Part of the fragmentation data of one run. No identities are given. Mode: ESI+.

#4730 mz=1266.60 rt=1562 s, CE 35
1248.48 -> 9, 1234.41 -> 62, 1228.80 -> 100,
1187.62 -> 6, 1139.81 -> 19, 1112.84 -> 42,
1086.22 -> 28, 1025.35 -> 26, 648.47 -> 4,
535.45 -> 24, 482.18 -> 10, 379.22 -> 27

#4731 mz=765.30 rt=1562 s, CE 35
747.12 -> 11, 733.12 -> 100, 729.16 -> 10,
715.18 -> 14, 705.21 -> 10, 697.28 -> 8,
689.13 -> 6, 673.30 -> 6, 608.16 -> 63,
594.07 -> 6, 576.21 -> 37, 550.15 -> 19,
532.21 -> 2, 401.19 -> 4

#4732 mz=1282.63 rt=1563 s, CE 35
1231.95 -> 62, 1230.91 -> 52, 1129.15 -> 28,
1076.11 -> 28, 1074.31 -> 100, 1014.98 -> 13,
957.92 -> 10, 948.03 -> 32, 510.35 -> 10

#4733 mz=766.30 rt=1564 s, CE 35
749.03 -> 19, 747.95 -> 17, 734.33 -> 100,
733.70 -> 28, 716.22 -> 21, 706.35 -> 13,
698.19 -> 14, 609.14 -> 73, 607.99 -> 15,
594.94 -> 10, 577.14 -> 45, 576.10 -> 13,
551.16 -> 23, 550.29 -> 11

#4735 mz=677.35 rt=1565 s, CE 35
659.27 -> 12, 658.65 -> 3, 645.14 -> 5,
627.21 -> 3, 623.23 -> 3, 429.30 -> 54,
411.26 -> 100, 393.27 -> 12, 375.22 -> 4,
285.22 -> 10

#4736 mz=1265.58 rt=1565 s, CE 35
1229.92 -> 100, 1222.75 -> 20, 1198.64 -> 21,
1194.02 -> 53, 1089.45 -> 12, 1063.61 -> 35,
1048.79 -> 4, 1041.76 -> 6, 1028.70 -> 40,
1017.45 -> 14, 883.41 -> 39, 810.33 -> 3,
656.59 -> 29

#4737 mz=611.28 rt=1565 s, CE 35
579.28 -> 45, 450.19 -> 100, 449.25 -> 86,
448.30 -> 26, 438.23 -> 18, 437.18 -> 15,
399.24 -> 93, 398.24 -> 77, 397.27 -> 41,
367.20 -> 11, 363.22 -> 66, 362.17 -> 45,
361.12 -> 58, 195.11 -> 13

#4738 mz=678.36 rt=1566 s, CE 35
661.09 -> 7, 660.07 -> 11, 654.61 -> 8,
647.71 -> 20, 616.34 -> 8, 576.19 -> 9,
566.18 -> 9, 516.16 -> 11, 430.31 -> 79,
429.16 -> 21, 412.31 -> 100, 411.21 -> 42,
394.26 -> 12, 285.11 -> 10

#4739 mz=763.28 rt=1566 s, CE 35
747.36 -> 24, 745.82 -> 12, 745.03 -> 100,
738.50 -> 10, 730.07 -> 14, 726.97 -> 13,
713.22 -> 28, 706.00 -> 10, 642.37 -> 15,
608.25 -> 26, 606.22 -> 16, 555.22 -> 14,
538.98 -> 12, 396.21 -> 9

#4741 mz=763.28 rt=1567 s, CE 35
745.03 -> 100, 743.40 -> 6, 731.15 -> 18,
713.60 -> 8, 708.85 -> 11, 701.20 -> 7,
674.31 -> 8, 665.39 -> 9, 647.53 -> 6,
629.66 -> 9, 624.08 -> 9, 591.44 -> 7,
587.04 -> 9, 554.65 -> 9

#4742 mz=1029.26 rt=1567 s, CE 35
1012.56 -> 39, 1010.10 -> 27, 1008.68 -> 30,
1007.65 -> 100, 1005.04 -> 48, 1002.32 -> 28,
1001.43 -> 15, 998.21 -> 39, 997.48 -> 35,
995.76 -> 88, 990.43 -> 24, 987.49 -> 19,
985.77 -> 18, 984.07 -> 21

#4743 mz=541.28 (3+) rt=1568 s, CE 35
737.41 -> 3, 736.53 -> 100, 679.96 -> 7,
525.60 -> 5, 509.60 -> 8, 497.70 -> 3,
491.31 -> 10

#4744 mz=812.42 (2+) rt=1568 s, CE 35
1167.52 -> 11, 1166.50 -> 18, 1165.53 -> 17,
795.07 -> 13, 789.46 -> 28, 738.49 -> 16,
737.84 -> 100, 736.97 -> 70, 728.80 -> 10,
723.91 -> 11, 723.06 -> 13, 681.07 -> 69,
680.21 -> 18, 667.55 -> 13

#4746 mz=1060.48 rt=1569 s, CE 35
928.24 -> 100, 910.52 -> 3, 884.08 -> 3,
766.35 -> 8, 752.37 -> 86, 736.17 -> 3,
734.32 -> 16, 590.43 -> 8, 572.46 -> 7,
554.30 -> 5, 451.27 -> 5, 423.29 -> 6,
407.43 -> 2, 405.25 -> 3

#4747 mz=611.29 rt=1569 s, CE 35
579.27 -> 44, 578.32 -> 12, 450.14 -> 100,
449.17 -> 79, 448.21 -> 23, 438.28 -> 13,
437.15 -> 14, 399.30 -> 82, 398.23 -> 71,
397.21 -> 34, 363.14 -> 67, 362.17 -> 41,
361.14 -> 35, 195.08 -> 17

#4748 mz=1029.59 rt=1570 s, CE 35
1014.64 -> 29, 1010.67 -> 47, 1009.85 -> 61,
1007.93 -> 100, 1006.65 -> 31, 1005.74 -> 53,
1004.84 -> 37, 1001.69 -> 32, 1001.07 -> 63,
998.52 -> 46, 993.65 -> 30, 990.41 -> 31,
988.15 -> 39, 965.36 -> 36

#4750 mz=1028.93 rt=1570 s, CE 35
1009.56 -> 48, 1006.78 -> 40, 1005.02 -> 36,
1004.32 -> 77, 1002.51 -> 38, 1001.16 -> 100,
999.61 -> 50, 995.39 -> 86, 994.33 -> 91,
992.72 -> 96, 980.31 -> 44

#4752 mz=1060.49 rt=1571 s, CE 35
1037.92 -> 5, 1034.96 -> 9, 928.32 -> 100,
884.44 -> 5, 766.27 -> 15, 752.43 -> 87,
751.77 -> 4, 734.41 -> 13, 590.26 -> 10,
572.46 -> 7, 554.53 -> 6, 469.18 -> 4,
451.21 -> 5, 423.24 -> 12

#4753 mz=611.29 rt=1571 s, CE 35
579.33 -> 49, 450.26 -> 100, 449.23 -> 81,
448.28 -> 28, 399.25 -> 93, 398.24 -> 75,
397.23 -> 34, 369.31 -> 12, 367.30 -> 11,
366.26 -> 12, 363.18 -> 31, 362.10 -> 21,
361.10 -> 18, 195.23 -> 15

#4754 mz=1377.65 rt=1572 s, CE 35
1345.98 -> 100, 1335.09 -> 100, 1299.27 -> 94,
1230.51 -> 81, 1177.68 -> 12, 1171.69 -> 10

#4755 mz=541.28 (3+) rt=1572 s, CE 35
737.41 -> 3, 736.51 -> 100, 680.09 -> 6,
525.94 -> 3, 525.25 -> 5, 509.63 -> 11,
497.88 -> 5, 491.35 -> 12

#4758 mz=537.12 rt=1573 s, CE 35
361.11 -> 100

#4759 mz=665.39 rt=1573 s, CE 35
653.22 -> 34, 648.14 -> 17, 647.22 -> 60,
633.13 -> 100, 628.60 -> 67, 615.04 -> 15,
608.20 -> 27, 560.17 -> 31, 553.95 -> 15,
524.07 -> 18, 483.02 -> 22, 452.87 -> 21,
345.22 -> 20, 333.03 -> 15

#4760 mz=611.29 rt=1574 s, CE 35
579.28 -> 44, 450.17 -> 100, 449.18 -> 56,
448.08 -> 19, 438.23 -> 11, 437.13 -> 12,
399.31 -> 75, 398.23 -> 58, 397.16 -> 41,
367.22 -> 11, 366.27 -> 9, 363.25 -> 10,
236.28 -> 10, 195.07 -> 10

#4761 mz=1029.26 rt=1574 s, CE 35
1011.98 -> 27, 1008.18 -> 31, 1007.19 -> 45,
1005.01 -> 60, 1001.22 -> 91, 998.21 -> 26,
995.87 -> 100, 994.95 -> 57, 992.83 -> 40,
990.86 -> 49, 989.97 -> 41, 985.36 -> 48,
979.95 -> 37, 965.34 -> 37

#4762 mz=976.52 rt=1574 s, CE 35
877.60 -> 100, 813.67 -> 10, 810.10 -> 17,
798.41 -> 13, 750.30 -> 29, 669.80 -> 25,
638.44 -> 9, 542.03 -> 19, 506.51 -> 23,
499.05 -> 20, 495.77 -> 58, 345.89 -> 10,
340.27 -> 7

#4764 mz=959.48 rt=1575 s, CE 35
946.80 -> 35, 945.24 -> 24, 941.70 -> 42,
933.37 -> 100, 874.83 -> 94, 798.47 -> 34,
797.42 -> 82, 783.19 -> 60, 730.45 -> 67,
493.44 -> 22, 483.57 -> 22, 469.77 -> 38,
442.26 -> 21, 403.43 -> 17

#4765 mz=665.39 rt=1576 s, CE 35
648.09 -> 14, 647.30 -> 25, 646.20 -> 33,
633.23 -> 100, 628.88 -> 28, 615.26 -> 13,
576.85 -> 12, 522.12 -> 9, 471.22 -> 52,
470.34 -> 9, 453.31 -> 25, 435.29 -> 13,
416.83 -> 12, 345.02 -> 24

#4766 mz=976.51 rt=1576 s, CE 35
955.16 -> 100, 918.61 -> 22, 912.51 -> 28,
853.98 -> 32, 839.07 -> 35, 819.44 -> 42,
813.54 -> 38, 810.81 -> 40, 788.75 -> 42,
664.74 -> 48, 559.98 -> 30, 470.48 -> 21,
321.40 -> 36, 315.20 -> 23

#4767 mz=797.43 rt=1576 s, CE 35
786.24 -> 52, 782.11 -> 49, 781.11 -> 60,
779.19 -> 31, 777.79 -> 43, 776.76 -> 100,
765.38 -> 93, 748.33 -> 45, 744.76 -> 26,
732.06 -> 54, 647.04 -> 26, 623.14 -> 34,
579.15 -> 39, 339.31 -> 23

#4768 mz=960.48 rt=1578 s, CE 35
925.50 -> 26, 922.26 -> 46, 888.41 -> 38,
858.80 -> 28, 845.47 -> 28, 820.40 -> 17,
800.07 -> 100, 798.49 -> 48, 780.22 -> 25,
774.51 -> 55, 727.87 -> 20, 669.44 -> 16,
636.40 -> 16, 359.58 -> 26

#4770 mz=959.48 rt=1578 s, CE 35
941.62 -> 81, 931.80 -> 11, 917.81 -> 28,
915.49 -> 22, 907.21 -> 100, 867.51 -> 56,
797.25 -> 79, 796.09 -> 22, 782.12 -> 13,
633.41 -> 12, 593.31 -> 35, 573.69 -> 99,
372.89 -> 43, 338.39 -> 28

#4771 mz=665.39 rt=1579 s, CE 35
655.04 -> 20, 646.79 -> 40, 633.20 -> 100,
629.13 -> 56, 621.31 -> 17, 545.55 -> 14,
479.17 -> 13, 471.70 -> 14, 470.96 -> 100,
453.11 -> 43, 423.36 -> 17, 407.06 -> 14,
345.16 -> 62, 290.22 -> 17

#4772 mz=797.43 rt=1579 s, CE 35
779.43 -> 61, 776.07 -> 38, 754.48 -> 22,
750.77 -> 36, 739.52 -> 67, 738.14 -> 49,
734.26 -> 39, 631.67 -> 100, 580.44 -> 37,
573.58 -> 30, 551.57 -> 32, 467.87 -> 43,
443.34 -> 47, 245.15 -> 25

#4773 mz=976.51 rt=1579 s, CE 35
948.63 -> 99, 900.21 -> 49, 824.45 -> 100,
788.92 -> 15, 685.23 -> 24, 529.79 -> 17

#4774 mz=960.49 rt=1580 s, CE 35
943.31 -> 7, 942.69 -> 39, 939.04 -> 100,
919.30 -> 7, 914.79 -> 11, 764.72 -> 6,
680.55 -> 8, 612.14 -> 7, 540.22 -> 14

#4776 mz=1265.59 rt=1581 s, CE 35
1237.57 -> 100, 1028.90 -> 12, 647.54 -> 48

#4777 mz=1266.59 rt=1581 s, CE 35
1248.32 -> 22, 877.55 -> 100, 832.63 -> 21,
476.55 -> 60

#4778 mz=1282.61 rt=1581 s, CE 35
1231.18 -> 65, 1211.06 -> 26, 1210.41 -> 69,
1200.42 -> 100, 954.18 -> 13, 902.30 -> 13,
437.45 -> 7

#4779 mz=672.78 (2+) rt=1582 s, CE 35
909.66 -> 44, 779.78 -> 83, 751.28 -> 96,
725.55 -> 45, 692.74 -> 100, 658.23 -> 45,
655.77 -> 91, 654.21 -> 46, 653.02 -> 55,
640.81 -> 53, 624.76 -> 91, 610.71 -> 46,
511.14 -> 57, 347.10 -> 55

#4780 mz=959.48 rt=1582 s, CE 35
941.05 -> 100, 932.07 -> 90, 844.32 -> 41,
789.74 -> 77, 707.15 -> 59, 680.97 -> 28,
635.81 -> 34, 622.46 -> 57, 497.38 -> 58,
426.19 -> 84, 421.99 -> 39, 409.45 -> 35,
392.92 -> 51, 328.13 -> 74

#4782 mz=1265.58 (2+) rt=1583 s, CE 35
1864.60 -> 100

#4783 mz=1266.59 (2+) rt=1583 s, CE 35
1764.38 -> 13, 1610.77 -> 94, 1605.52 -> 38,
1580.09 -> 53, 1455.77 -> 33, 1233.76 -> 100,
1165.65 -> 5, 1055.65 -> 19, 1033.55 -> 19,
771.66 -> 8

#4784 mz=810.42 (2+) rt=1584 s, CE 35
1222.54 -> 7, 1165.56 -> 21, 1164.49 -> 8,
1066.53 -> 9, 794.06 -> 9, 788.42 -> 22,
736.98 -> 100, 736.34 -> 13, 728.00 -> 6,
723.45 -> 5, 722.80 -> 9, 680.95 -> 13,
680.22 -> 45, 666.19 -> 10

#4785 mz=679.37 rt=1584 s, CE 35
661.04 -> 22, 654.48 -> 21, 647.20 -> 100,
646.57 -> 10, 643.19 -> 12, 629.15 -> 16,
522.16 -> 27, 507.98 -> 11, 503.30 -> 9,
502.67 -> 8, 490.11 -> 20, 464.26 -> 15,
439.19 -> 11, 323.20 -> 7

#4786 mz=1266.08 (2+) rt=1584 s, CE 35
1656.04 -> 6, 1386.90 -> 21, 1386.05 -> 61,
1237.80 -> 30, 1210.57 -> 100, 923.27 -> 29

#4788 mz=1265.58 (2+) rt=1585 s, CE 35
1713.52 -> 76, 1536.35 -> 100, 1040.58 -> 42,
760.66 -> 41

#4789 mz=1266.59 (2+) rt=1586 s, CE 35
1750.12 -> 36, 1689.94 -> 39, 1650.11 -> 9,
1537.71 -> 70, 1281.34 -> 19, 1176.08 -> 100,
1111.72 -> 22, 421.23 -> 10

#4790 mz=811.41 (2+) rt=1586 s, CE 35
1222.54 -> 9, 1165.58 -> 16, 1164.50 -> 7,
1066.45 -> 6, 793.57 -> 11, 788.43 -> 18,
737.88 -> 6, 736.89 -> 100, 728.10 -> 6,
722.79 -> 12, 680.48 -> 49, 679.84 -> 10,
666.82 -> 4, 666.20 -> 13

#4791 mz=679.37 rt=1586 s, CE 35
660.96 -> 24, 647.22 -> 100, 643.30 -> 19,
633.35 -> 9, 629.21 -> 10, 611.16 -> 8,
522.29 -> 25, 521.65 -> 9, 508.30 -> 27,
503.03 -> 19, 490.25 -> 14, 484.52 -> 13,
464.21 -> 8, 457.28 -> 8

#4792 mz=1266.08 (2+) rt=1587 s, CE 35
1767.72 -> 56, 1669.42 -> 100, 1642.17 -> 79,
820.18 -> 37

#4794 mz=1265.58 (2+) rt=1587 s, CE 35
1917.17 -> 7, 1424.57 -> 100, 971.65 -> 41,
971.02 -> 54

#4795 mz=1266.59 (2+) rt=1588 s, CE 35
1931.83 -> 46, 1901.91 -> 21, 1838.84 -> 25,
1686.18 -> 23, 1653.33 -> 37, 1514.70 -> 14,
1424.60 -> 23, 1395.15 -> 100, 1312.29 -> 13,
1249.62 -> 11, 1064.40 -> 10, 848.62 -> 14,
606.26 -> 17, 487.30 -> 10

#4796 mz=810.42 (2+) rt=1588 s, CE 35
1222.58 -> 12, 1166.55 -> 7, 1165.50 -> 15,
1164.61 -> 11, 1066.47 -> 9, 793.32 -> 6,
788.48 -> 19, 737.47 -> 35, 736.76 -> 100,
722.73 -> 9, 680.95 -> 18, 680.19 -> 53,
666.50 -> 13, 665.87 -> 4

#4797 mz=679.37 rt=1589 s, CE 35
661.28 -> 23, 654.51 -> 10, 647.25 -> 100,
643.20 -> 10, 635.47 -> 8, 629.25 -> 21,
522.20 -> 33, 508.16 -> 14, 502.99 -> 12,
490.09 -> 7, 484.36 -> 8, 464.01 -> 6,
457.23 -> 9, 439.44 -> 8

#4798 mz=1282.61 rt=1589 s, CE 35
1250.80 -> 22, 1230.32 -> 100, 1031.47 -> 13,
843.15 -> 22, 624.62 -> 3

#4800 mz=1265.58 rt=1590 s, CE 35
1234.51 -> 36, 1232.57 -> 100, 888.13 -> 42

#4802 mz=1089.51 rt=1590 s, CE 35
1071.46 -> 15, 951.36 -> 7, 927.08 -> 64,
891.27 -> 7, 868.31 -> 7, 856.96 -> 11,
735.22 -> 100, 717.37 -> 18, 587.05 -> 20,
573.65 -> 10, 572.10 -> 6, 555.10 -> 48,
454.43 -> 11, 396.60 -> 7

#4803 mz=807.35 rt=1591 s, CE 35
775.16 -> 100, 757.24 -> 2, 684.13 -> 6,
652.16 -> 6, 645.04 -> 19, 613.16 -> 39,
522.20 -> 2, 490.27 -> 3

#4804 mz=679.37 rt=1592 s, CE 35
661.19 -> 29, 647.19 -> 100, 642.97 -> 18,
629.14 -> 8, 522.15 -> 25, 502.22 -> 4,
500.20 -> 5, 490.14 -> 7, 482.13 -> 7,
463.90 -> 7, 457.20 -> 7, 411.19 -> 5,
325.30 -> 5, 203.30 -> 6

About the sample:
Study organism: Spinacia oleracea
Mass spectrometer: LTQ-FT (Thermo Fisher Scientific)
Sample: tissue: leaf; organism: Spinacia oleracea; cultivar: Nihon
Dataset: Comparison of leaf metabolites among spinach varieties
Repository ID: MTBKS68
